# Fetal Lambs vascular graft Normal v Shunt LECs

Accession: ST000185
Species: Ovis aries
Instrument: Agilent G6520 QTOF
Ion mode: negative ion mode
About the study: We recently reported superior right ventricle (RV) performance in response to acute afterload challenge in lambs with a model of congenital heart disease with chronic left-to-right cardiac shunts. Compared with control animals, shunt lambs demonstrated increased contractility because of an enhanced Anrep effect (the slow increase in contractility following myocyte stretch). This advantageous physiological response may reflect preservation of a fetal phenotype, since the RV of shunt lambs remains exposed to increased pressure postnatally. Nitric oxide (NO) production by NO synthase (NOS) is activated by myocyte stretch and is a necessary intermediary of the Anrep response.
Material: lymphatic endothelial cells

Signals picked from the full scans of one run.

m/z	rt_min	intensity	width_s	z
446.172	3.82	9.2e3	17	1
494.172	3.82	7.7e3	19	1
329.096	3.82	6.9e3	26	-
229.135	3.84	7.4e4	16	1
637.213	3.84	2.1e4	12	1
834.528	3.84	1.1e4	13	1
187.133	3.84	7.2e3	20	1
836.542	3.85	1.0e4	14	1
810.528	3.85	8.2e3	14	1
370.109	3.87	8.0e3	13	-
788.544	3.92	1.8e4	16	1
207.007	3.95	6.3e3	109	-
242.176	4.02	8.9e3	13	1
367.103	4.02	6.2e3	28	-
202.108	4.05	1.8e4	13	-
192.066	4.09	1.4e5	12	1
372.131	4.09	1.9e4	12	-
448.305	4.09	1.2e4	16	1
74.025	4.09	8.9e3	14	-
374.147	4.09	7.1e3	11	-
241.118	4.22	6.6e3	19	-
203.083	4.24	2.3e4	31	-
147.061	4.29	1.4e4	8	-
166.019	4.30	8.5e3	14	-
178.051	4.37	9.4e3	15	-
371.134	4.37	9.2e3	12	-
221.012	4.40	7.1e3	12	-
402.164	4.40	6.3e3	12	1
329.088	4.42	6.0e3	6	-
145.062	4.44	4.3e5	17	1
128.037	4.44	1.7e4	16	-
394.230	4.44	1.3e4	7	1
127.051	4.45	4.7e4	17	-
475.162	4.45	1.9e4	13	1
313.112	4.47	9.1e4	10	1
481.163	4.47	1.6e4	6	-
335.095	4.47	9.8e3	5	-
327.140	4.47	8.2e3	15	-
503.147	4.47	6.5e3	5	-
167.043	4.49	1.8e4	10	-
423.181	4.50	1.4e4	5	-
332.121	4.50	1.0e4	8	1
452.172	4.50	9.9e3	6	-
306.103	4.50	9.2e3	5	-
286.104	4.50	7.9e3	8	-
156.063	4.50	7.1e3	9	-
284.121	4.52	8.3e4	10	1
269.147	4.52	1.3e4	6	-
446.171	4.52	1.3e4	5	1
303.130	4.52	1.1e4	10	1
255.131	4.54	7.6e4	9	-
256.128	4.54	1.0e4	11	-
323.119	4.54	7.5e3	4	-
180.065	4.55	9.0e3	23	-
212.088	4.55	8.6e3	12	-
184.059	4.57	4.8e4	12	1
213.048	4.57	2.9e4	12	1
389.108	4.59	1.2e4	15	1
419.130	4.59	1.2e4	13	-
124.008	4.60	2.1e4	29	-
348.060	4.60	1.5e4	10	1
501.131	4.60	9.8e3	13	-
416.045	4.60	6.4e3	10	-
198.074	4.62	1.4e5	18	1
227.064	4.62	8.0e4	16	-
280.075	4.62	2.0e4	19	1
430.061	4.62	1.7e4	11	-
982.973	4.62	1.3e4	11	-
448.122	4.62	1.1e4	10	-
246.073	4.62	1.0e4	22	1
377.053	4.62	9.6e3	10	-
530.123	4.62	8.4e3	12	-
583.131	4.62	6.2e3	13	-
612.123	4.62	6.2e3	13	-
127.002	4.64	4.1e4	22	-
362.076	4.64	3.1e4	16	-
309.066	4.64	1.8e4	15	-
512.062	4.64	1.0e4	14	-
459.054	4.64	8.3e3	9	-
594.063	4.64	7.7e3	13	-
358.990	4.64	6.7e3	15	-
541.058	4.64	6.6e3	13	-
444.077	4.65	2.8e4	16	-
373.006	4.65	2.5e4	20	-
391.068	4.65	2.1e4	12	-
526.078	4.65	1.6e4	15	-
608.075	4.65	1.0e4	9	-
471.109	4.65	7.5e3	14	1
209.004	4.65	7.3e3	23	-
690.076	4.65	7.3e3	9	-
637.072	4.65	7.1e3	12	-
413.046	4.65	6.4e3	15	-
445.073	4.65	6.0e3	16	-
59.015	4.67	4.5e4	32	-
291.005	4.67	1.6e4	20	-
473.070	4.67	1.5e4	16	-
608.082	4.67	1.1e4	17	-
619.013	4.67	8.7e3	23	-
955.952	4.67	8.1e3	11	-
705.987	4.67	7.5e3	15	-
455.009	4.69	1.7e4	24	-
555.072	4.69	1.1e4	16	-
701.007	4.69	6.2e3	8	-
141.017	4.70	2.2e5	32	-
980.996	4.70	8.1e4	11	-
387.024	4.70	5.1e4	29	1
305.022	4.70	4.1e4	29	-
469.025	4.70	3.4e4	26	1
701.016	4.70	6.3e3	18	-
980.015	4.72	3.9e5	16	-
223.020	4.72	2.2e4	31	1
551.027	4.72	2.1e4	21	-
633.030	4.72	1.2e4	23	-
715.027	4.72	7.9e3	14	1
257.075	4.74	3.9e4	21	1
474.089	4.75	9.6e3	25	-
310.085	4.75	7.6e3	23	-
556.089	4.75	7.4e3	19	-
228.084	4.77	4.6e4	23	1
203.022	4.77	2.2e4	51	1
142.020	4.77	1.0e4	32	-
176.027	4.77	8.5e3	24	-
485.020	4.77	7.4e3	17	-
981.021	4.80	8.2e4	11	1
420.040	4.80	7.8e3	19	-
174.030	4.82	2.4e4	24	-
967.004	4.82	1.6e4	10	-
982.996	4.82	1.3e4	11	-
955.974	4.82	8.4e3	11	1
880.012	4.82	6.6e3	19	1
348.965	4.84	6.4e3	37	-
172.029	4.85	8.2e3	28	-
705.998	4.85	7.8e3	10	-
663.043	4.85	6.9e3	16	1
805.987	4.87	3.0e4	11	1
157.012	4.87	1.5e4	32	-
581.041	4.89	1.1e4	15	-
608.994	4.89	7.8e3	22	1
430.970	4.89	6.6e3	16	-
249.024	4.89	6.2e3	13	-
280.979	4.90	1.5e4	32	-
364.978	4.90	8.6e3	31	-
321.016	4.90	6.0e3	23	-
171.027	4.92	1.3e5	28	-
362.982	4.92	2.2e4	29	-
499.039	4.92	1.9e4	27	-
444.984	4.92	1.8e4	28	-
526.989	4.92	1.1e4	24	-
89.024	4.93	4.1e4	32	-
392.993	4.93	1.7e4	24	1
253.030	4.93	1.4e4	27	-
403.019	4.93	9.9e3	26	-
557.004	4.93	8.4e3	14	-
198.975	4.93	6.2e3	37	-
417.037	4.97	3.2e4	25	-
335.033	4.97	2.5e4	27	1
983.019	4.97	1.2e4	7	-
310.989	4.97	9.8e3	26	-
474.997	4.99	1.3e4	24	1
420.940	4.99	9.7e3	33	-
955.996	4.99	8.3e3	6	-
981.046	5.00	8.3e4	6	-
116.972	5.00	5.0e4	44	-
118.969	5.00	1.8e4	45	-
447.047	5.02	1.9e4	11	1
529.047	5.02	1.1e4	13	-
502.947	5.02	7.4e3	17	-
450.953	5.02	7.3e3	23	-
423.001	5.02	6.1e3	17	-
148.980	5.07	3.1e4	31	-
365.044	5.07	1.7e4	23	-
982.021	5.07	1.6e4	32	-
880.024	5.07	6.1e3	40	-
201.038	5.08	2.1e5	26	-
395.053	5.08	9.9e3	16	-
477.055	5.08	9.6e3	9	-
283.040	5.08	9.2e3	24	-
340.935	5.08	8.9e3	37	-
221.022	5.08	8.9e3	58	-
422.937	5.08	7.1e3	34	-
980.019	5.10	3.9e5	32	-
146.983	5.10	9.1e4	32	-
313.050	5.10	7.7e3	14	-
370.946	5.10	6.1e3	25	-
202.042	5.13	1.5e4	26	-
338.938	5.15	1.3e4	36	-
981.020	5.18	8.4e4	32	-
398.892	5.18	6.5e3	37	-
806.986	5.18	6.0e3	27	-
256.933	5.20	7.0e3	36	-
396.895	5.22	6.6e3	25	-
240.049	5.23	3.6e4	17	1
210.038	5.23	1.3e4	34	-
187.041	5.23	1.0e4	14	-
805.985	5.25	3.0e4	25	-
314.892	5.27	1.1e4	35	-
316.889	5.30	1.1e4	27	-
294.842	5.30	6.5e3	25	-
235.006	5.32	6.2e3	20	-
290.848	5.33	1.0e4	27	-
